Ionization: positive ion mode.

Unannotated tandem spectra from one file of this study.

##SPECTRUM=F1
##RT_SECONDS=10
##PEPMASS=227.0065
Peak m/z	Rel. Int.
227.007	10
190.020	3
185.014	34
183.017	10
180.985	4
167.004	100
166.008	3
165.007	27
157.019	25
155.022	8
148.993	5
139.009	33
137.011	8
84.960	4
//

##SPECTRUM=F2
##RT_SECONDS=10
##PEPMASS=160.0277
Peak m/z	Rel. Int.
160.028	100
//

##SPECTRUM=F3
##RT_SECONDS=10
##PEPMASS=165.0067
Peak m/z	Rel. Int.
165.007	100
162.025	12
161.028	9
160.028	66
//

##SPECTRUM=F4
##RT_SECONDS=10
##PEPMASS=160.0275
Peak m/z	Rel. Int.
155.022	4
137.011	5
131.974	44
126.008	3
125.010	22
117.003	13
116.005	100
113.963	48
107.000	11
95.009	5
90.948	7
86.004	7
81.017	5
80.025	3
79.022	4
72.938	12
72.081	8
56.943	6
//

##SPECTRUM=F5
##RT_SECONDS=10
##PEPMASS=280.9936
Peak m/z	Rel. Int.
252.999	31
234.990	47
234.961	66
216.950	28
203.053	30
200.044	38
191.038	31
186.969	40
174.969	100
85.029	29
//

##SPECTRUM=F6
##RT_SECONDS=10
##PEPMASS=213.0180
Peak m/z	Rel. Int.
213.018	6
184.985	5
183.989	2
182.985	34
181.988	6
180.984	40
168.015	5
167.013	100
166.007	2
165.007	16
//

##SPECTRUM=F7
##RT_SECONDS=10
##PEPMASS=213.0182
Peak m/z	Rel. Int.
194.991	35
143.997	54
84.960	100
//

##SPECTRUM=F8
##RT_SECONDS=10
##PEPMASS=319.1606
Peak m/z	Rel. Int.
319.161	100
//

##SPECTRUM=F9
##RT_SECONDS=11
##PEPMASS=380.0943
Peak m/z	Rel. Int.
380.095	100
290.076	20
260.054	7
200.044	52
191.039	9
170.033	3
161.029	4
155.028	6
146.023	4
114.893	4
85.029	3
//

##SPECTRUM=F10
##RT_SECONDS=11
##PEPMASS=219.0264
Peak m/z	Rel. Int.
219.027	90
79.022	100
//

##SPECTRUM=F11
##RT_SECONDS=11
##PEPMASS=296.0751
Peak m/z	Rel. Int.
294.087	7
291.068	20
268.982	14
258.094	11
256.079	6
253.008	16
237.034	7
235.040	7
235.021	10
234.045	7
233.042	91
231.026	17
219.047	14
219.026	27
218.071	8
217.068	100
215.052	54
203.052	28
//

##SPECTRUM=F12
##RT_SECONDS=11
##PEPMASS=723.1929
Peak m/z	Rel. Int.
723.193	17
707.219	7
543.130	7
525.164	2
383.077	9
382.081	13
381.078	100
227.006	2
225.009	11
//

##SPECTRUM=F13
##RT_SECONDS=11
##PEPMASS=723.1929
Peak m/z	Rel. Int.
381.078	100
//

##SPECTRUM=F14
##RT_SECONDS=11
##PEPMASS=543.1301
Peak m/z	Rel. Int.
543.130	7
522.201	3
489.191	3
475.175	3
446.185	7
432.170	3
429.178	3
428.175	16
383.077	9
382.081	13
381.078	100
198.123	2
//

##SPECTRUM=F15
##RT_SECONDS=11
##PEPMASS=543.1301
Peak m/z	Rel. Int.
543.130	100
381.077	5
92.030	2
60.348	6
//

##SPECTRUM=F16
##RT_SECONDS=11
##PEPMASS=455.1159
Peak m/z	Rel. Int.
455.116	17
365.084	6
354.108	52
353.084	23
323.074	10
262.063	7
261.064	27
233.042	5
227.006	17
226.052	8
226.011	12
225.010	100
223.055	3
222.057	15
219.043	3
//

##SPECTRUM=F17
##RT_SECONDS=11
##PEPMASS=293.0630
Peak m/z	Rel. Int.
293.063	100
112.896	4
//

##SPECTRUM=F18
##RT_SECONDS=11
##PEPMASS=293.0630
Peak m/z	Rel. Int.
293.063	100
112.087	4
92.027	5
70.066	11
//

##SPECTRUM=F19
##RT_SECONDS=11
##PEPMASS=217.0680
Peak m/z	Rel. Int.
217.068	100
//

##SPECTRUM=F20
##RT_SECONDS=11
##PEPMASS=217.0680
Peak m/z	Rel. Int.
217.068	100
//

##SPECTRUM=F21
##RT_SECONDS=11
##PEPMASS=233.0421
Peak m/z	Rel. Int.
233.042	100
218.071	5
217.068	66
//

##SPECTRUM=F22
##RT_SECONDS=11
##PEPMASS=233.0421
Peak m/z	Rel. Int.
233.042	8
229.020	3
222.994	6
221.015	4
215.053	5
187.027	4
152.989	7
143.001	4
134.979	12
116.005	7
79.022	100
63.998	5
61.011	4
56.965	4
//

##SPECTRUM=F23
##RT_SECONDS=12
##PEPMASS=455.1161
Peak m/z	Rel. Int.
455.116	94
112.896	100
50.568	5
//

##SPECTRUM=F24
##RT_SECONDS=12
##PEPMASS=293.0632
Peak m/z	Rel. Int.
293.063	61
256.007	3
232.992	100
214.981	49
172.988	90
157.965	2
154.978	40
136.966	3
112.896	8
70.066	3
//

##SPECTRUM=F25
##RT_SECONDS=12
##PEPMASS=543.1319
Peak m/z	Rel. Int.
543.132	100
381.080	6
92.030	4
60.348	5
//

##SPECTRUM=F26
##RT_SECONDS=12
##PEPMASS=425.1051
Peak m/z	Rel. Int.
425.105	55
320.074	3
296.065	3
295.060	6
294.066	10
293.063	100
290.063	8
253.111	9
252.108	95
249.117	3
248.113	23
244.118	5
224.113	18
206.102	6
//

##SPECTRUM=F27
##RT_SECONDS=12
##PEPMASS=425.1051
Peak m/z	Rel. Int.
425.105	100
//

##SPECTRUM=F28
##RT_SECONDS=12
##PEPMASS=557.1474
Peak m/z	Rel. Int.
557.147	28
427.105	3
426.109	6
425.105	36
343.143	3
342.139	24
320.074	2
267.127	11
266.123	100
263.132	3
262.128	26
253.111	6
252.108	62
248.113	15
244.118	3
224.113	11
206.102	4
180.087	9
//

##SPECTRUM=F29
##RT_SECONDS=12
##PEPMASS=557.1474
Peak m/z	Rel. Int.
557.148	100
92.031	1
61.905	5
61.902	1
//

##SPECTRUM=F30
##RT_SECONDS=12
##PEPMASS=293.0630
Peak m/z	Rel. Int.
293.063	31
256.007	2
232.992	100
214.981	49
172.988	86
157.965	2
154.978	48
136.968	3
//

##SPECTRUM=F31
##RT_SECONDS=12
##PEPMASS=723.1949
Peak m/z	Rel. Int.
381.079	100
//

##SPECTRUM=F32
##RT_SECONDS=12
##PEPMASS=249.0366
Peak m/z	Rel. Int.
249.037	100
234.066	7
233.062	60
//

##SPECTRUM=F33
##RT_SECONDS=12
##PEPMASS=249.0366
Peak m/z	Rel. Int.
249.036	79
188.925	100
171.121	39
170.117	57
//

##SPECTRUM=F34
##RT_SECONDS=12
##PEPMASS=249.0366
Peak m/z	Rel. Int.
249.037	100
188.925	71
//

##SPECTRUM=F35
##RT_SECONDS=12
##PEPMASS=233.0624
Peak m/z	Rel. Int.
233.062	100
//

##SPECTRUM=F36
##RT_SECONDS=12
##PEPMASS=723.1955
Peak m/z	Rel. Int.
381.079	100
//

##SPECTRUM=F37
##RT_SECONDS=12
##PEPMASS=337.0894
Peak m/z	Rel. Int.
337.088	100
//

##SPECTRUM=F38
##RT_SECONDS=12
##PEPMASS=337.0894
Peak m/z	Rel. Int.
337.087	100
258.956	4
196.956	3
//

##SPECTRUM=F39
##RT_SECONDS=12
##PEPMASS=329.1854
Peak m/z	Rel. Int.
329.185	100
266.077	17
//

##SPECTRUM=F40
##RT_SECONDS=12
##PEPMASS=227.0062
Peak m/z	Rel. Int.
227.006	11
185.014	37
183.018	7
180.984	9
167.003	100
165.007	27
157.019	23
155.022	8
148.993	5
139.009	32
137.012	8
84.960	11
//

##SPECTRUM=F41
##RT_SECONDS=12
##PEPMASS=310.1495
Peak m/z	Rel. Int.
310.150	100
//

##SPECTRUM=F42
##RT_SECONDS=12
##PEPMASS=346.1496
Peak m/z	Rel. Int.
346.150	100
//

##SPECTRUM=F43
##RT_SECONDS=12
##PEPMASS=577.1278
Peak m/z	Rel. Int.
577.128	34
433.068	20
432.073	17
431.071	100
391.040	54
323.007	3
//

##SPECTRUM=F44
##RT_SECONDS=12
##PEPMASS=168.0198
Peak m/z	Rel. Int.
168.020	100
162.025	2
161.028	1
160.028	8
//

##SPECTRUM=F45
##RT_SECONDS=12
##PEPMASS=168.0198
Peak m/z	Rel. Int.
138.018	100
131.007	17
129.013	11
108.016	99
99.011	6
90.055	3
90.006	2
//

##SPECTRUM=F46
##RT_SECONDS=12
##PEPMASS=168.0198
Peak m/z	Rel. Int.
138.018	100
131.007	16
129.013	10
117.022	2
108.017	95
99.011	6
90.055	2
90.006	2
//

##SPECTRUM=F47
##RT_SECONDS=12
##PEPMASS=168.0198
Peak m/z	Rel. Int.
138.018	99
131.007	16
129.013	9
117.021	2
108.017	100
99.011	5
//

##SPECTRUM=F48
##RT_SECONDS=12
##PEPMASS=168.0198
Peak m/z	Rel. Int.
142.014	2
138.018	100
131.007	16
129.013	10
108.017	99
99.011	5
79.022	2
78.014	3
62.991	2
//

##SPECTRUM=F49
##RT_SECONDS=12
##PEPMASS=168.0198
Peak m/z	Rel. Int.
150.951	2
142.015	4
138.018	99
131.007	15
129.013	12
108.017	100
99.011	6
90.006	2
79.022	3
78.014	7
62.991	4
//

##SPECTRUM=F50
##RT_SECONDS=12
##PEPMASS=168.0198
Peak m/z	Rel. Int.
152.967	3
150.951	4
144.988	3
142.015	2
138.018	78
134.956	3
131.007	12
129.013	9
117.022	2
108.017	100
99.011	6
79.022	5
78.014	11
62.991	7
61.011	3
//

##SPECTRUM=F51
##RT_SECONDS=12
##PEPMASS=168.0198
Peak m/z	Rel. Int.
152.967	8
150.951	11
144.988	6
142.014	3
138.018	78
134.956	8
131.007	12
129.013	10
123.992	3
117.022	2
114.986	3
108.017	100
99.011	5
79.022	12
78.014	29
62.991	17
62.019	3
61.011	7
//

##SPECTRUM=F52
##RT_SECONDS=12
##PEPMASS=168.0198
Peak m/z	Rel. Int.
152.967	7
150.951	9
144.988	5
142.015	4
138.018	100
134.956	6
131.007	14
129.013	12
123.991	4
117.022	3
108.017	100
99.011	6
79.022	9
78.014	26
62.991	13
61.011	6
//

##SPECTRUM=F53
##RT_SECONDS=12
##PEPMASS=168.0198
Peak m/z	Rel. Int.
152.967	11
150.951	14
144.988	9
142.014	3
138.018	83
134.956	10
131.007	12
129.013	8
123.991	6
114.986	3
108.017	100
99.011	5
80.010	3
79.022	15
78.014	39
62.991	24
62.019	4
61.011	9
//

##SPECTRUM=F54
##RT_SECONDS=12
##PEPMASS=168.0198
Peak m/z	Rel. Int.
152.967	12
150.951	16
145.985	3
144.988	11
138.018	77
134.956	10
131.007	12
129.013	10
123.991	8
114.986	4
108.017	100
99.011	6
80.010	3
79.022	17
78.014	43
62.991	24
62.019	5
61.011	9
//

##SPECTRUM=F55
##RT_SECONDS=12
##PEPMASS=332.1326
Peak m/z	Rel. Int.
332.133	100
//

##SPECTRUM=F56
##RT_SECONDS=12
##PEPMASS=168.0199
Peak m/z	Rel. Int.
142.014	2
138.018	90
131.007	15
129.013	13
108.016	100
99.011	7
90.055	4
90.005	2
//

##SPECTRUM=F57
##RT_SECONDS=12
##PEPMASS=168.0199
Peak m/z	Rel. Int.
142.014	3
138.018	95
131.007	17
129.013	12
117.022	2
108.017	100
99.011	6
90.055	2
90.006	2
79.022	3
78.014	5
62.991	3
//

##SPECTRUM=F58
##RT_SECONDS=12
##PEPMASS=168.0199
Peak m/z	Rel. Int.
152.967	4
150.951	5
144.988	3
142.015	3
138.018	100
134.956	4
131.007	16
129.013	12
123.991	2
108.017	100
99.011	6
90.055	2
90.006	2
79.022	7
78.014	15
62.991	9
61.011	3
//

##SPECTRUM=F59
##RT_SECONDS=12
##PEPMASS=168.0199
Peak m/z	Rel. Int.
152.967	7
150.951	11
144.988	7
142.014	3
138.018	75
134.956	8
131.007	10
129.013	8
123.991	5
117.022	3
108.016	100
99.011	6
80.010	2
79.022	12
78.014	32
62.991	18
62.019	3
61.011	7
//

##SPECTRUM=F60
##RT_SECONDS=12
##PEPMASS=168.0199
Peak m/z	Rel. Int.
152.967	13
150.951	18
145.986	3
144.988	10
138.018	71
134.956	13
131.007	12
129.013	8
123.991	8
114.986	3
108.017	100
99.011	5
80.010	3
79.022	18
78.014	47
62.991	29
62.019	4
61.011	10
//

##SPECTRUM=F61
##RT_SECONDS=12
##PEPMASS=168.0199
Peak m/z	Rel. Int.
152.967	21
150.951	29
145.986	5
144.988	18
138.018	72
134.956	20
131.007	12
129.013	7
123.991	13
114.986	5
108.017	100
99.011	5
80.010	5
79.022	29
78.014	79
62.991	49
62.019	7
61.011	17
//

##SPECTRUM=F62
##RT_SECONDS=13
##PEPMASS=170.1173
Peak m/z	Rel. Int.
170.117	100
//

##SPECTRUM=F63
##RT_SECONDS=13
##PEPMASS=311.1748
Peak m/z	Rel. Int.
311.175	100
274.175	12
//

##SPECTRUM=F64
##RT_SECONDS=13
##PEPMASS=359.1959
Peak m/z	Rel. Int.
359.196	100
341.185	3
323.175	6
280.978	8
253.133	6
239.118	2
234.972	5
220.956	2
204.962	5
182.977	3
172.075	3
168.962	5
160.076	2
150.951	8
//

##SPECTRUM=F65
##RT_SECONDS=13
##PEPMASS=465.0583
Peak m/z	Rel. Int.
465.058	90
463.062	10
420.020	7
419.061	6
407.014	17
406.003	10
405.017	10
404.020	5
403.016	40
402.009	49
401.020	7
391.040	21
387.045	23
330.189	23
329.185	100
313.191	13
274.175	10
203.031	12
//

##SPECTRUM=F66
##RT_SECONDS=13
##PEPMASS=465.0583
Peak m/z	Rel. Int.
387.045	39
369.035	48
327.042	44
309.031	100
291.020	17
267.040	8
249.008	20
241.005	10
230.999	10
222.994	39
221.015	14
204.984	9
203.005	11
189.007	6
161.012	8
152.989	33
143.001	10
134.979	36
//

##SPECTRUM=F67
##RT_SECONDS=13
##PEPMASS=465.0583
Peak m/z	Rel. Int.
387.046	31
369.035	43
327.041	41
309.031	100
308.996	12
291.020	14
267.041	8
249.009	21
241.005	9
230.998	8
222.994	43
221.015	14
204.984	10
203.005	13
161.012	9
152.989	38
143.001	11
134.978	36
//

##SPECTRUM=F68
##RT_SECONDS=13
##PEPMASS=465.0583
Peak m/z	Rel. Int.
387.046	49
369.035	63
345.052	9
327.042	42
309.030	100
308.995	14
291.018	14
267.038	8
249.007	21
241.006	7
231.000	8
222.994	42
221.015	13
203.005	9
161.012	15
152.989	39
143.002	9
134.978	43
//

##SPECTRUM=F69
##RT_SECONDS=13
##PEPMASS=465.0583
Peak m/z	Rel. Int.
387.047	33
369.035	45
327.042	44
309.030	100
308.996	12
291.020	16
249.030	9
249.008	26
241.005	13
231.000	13
222.994	42
221.015	12
204.984	11
203.004	14
161.012	13
152.989	43
143.002	11
134.979	45
//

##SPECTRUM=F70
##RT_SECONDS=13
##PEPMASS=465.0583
Peak m/z	Rel. Int.
387.045	36
369.035	43
327.040	37
309.031	100
308.996	9
291.021	18
249.010	19
241.005	10
231.000	11
222.994	38
221.015	15
204.984	9
203.005	10
195.000	11
152.990	43
143.002	17
134.979	36
//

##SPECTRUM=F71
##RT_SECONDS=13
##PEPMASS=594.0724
Peak m/z	Rel. Int.
594.072	100
516.058	15
481.029	14
480.023	31
467.057	13
466.061	15
465.058	89
463.062	10
407.014	17
405.017	10
403.016	40
402.009	48
391.040	20
387.045	23
330.189	23
329.185	99
313.191	12
203.031	12
//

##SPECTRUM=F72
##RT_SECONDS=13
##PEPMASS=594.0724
Peak m/z	Rel. Int.
516.059	19
438.045	34
394.055	100
364.008	18
348.050	16
323.995	7
306.003	10
280.006	30
263.992	11
253.987	12
249.959	11
235.997	10
217.987	9
199.976	62
175.976	8
157.966	7
149.961	9
131.950	9
//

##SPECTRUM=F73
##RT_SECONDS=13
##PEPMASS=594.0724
Peak m/z	Rel. Int.
516.059	17
438.045	36
394.055	100
364.008	19
348.049	14
306.003	10
280.006	29
263.992	13
253.987	11
249.959	10
235.997	9
217.987	7
199.976	65
191.954	8
175.977	9
157.966	8
149.961	12
131.950	9
//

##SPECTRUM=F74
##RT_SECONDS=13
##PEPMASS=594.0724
Peak m/z	Rel. Int.
516.057	17
438.045	31
394.055	100
364.009	19
348.051	14
318.003	8
306.003	13
280.006	26
263.992	14
253.986	13
249.959	13
235.997	10
217.987	10
199.976	71
191.954	8
175.976	9
150.951	8
149.960	15
//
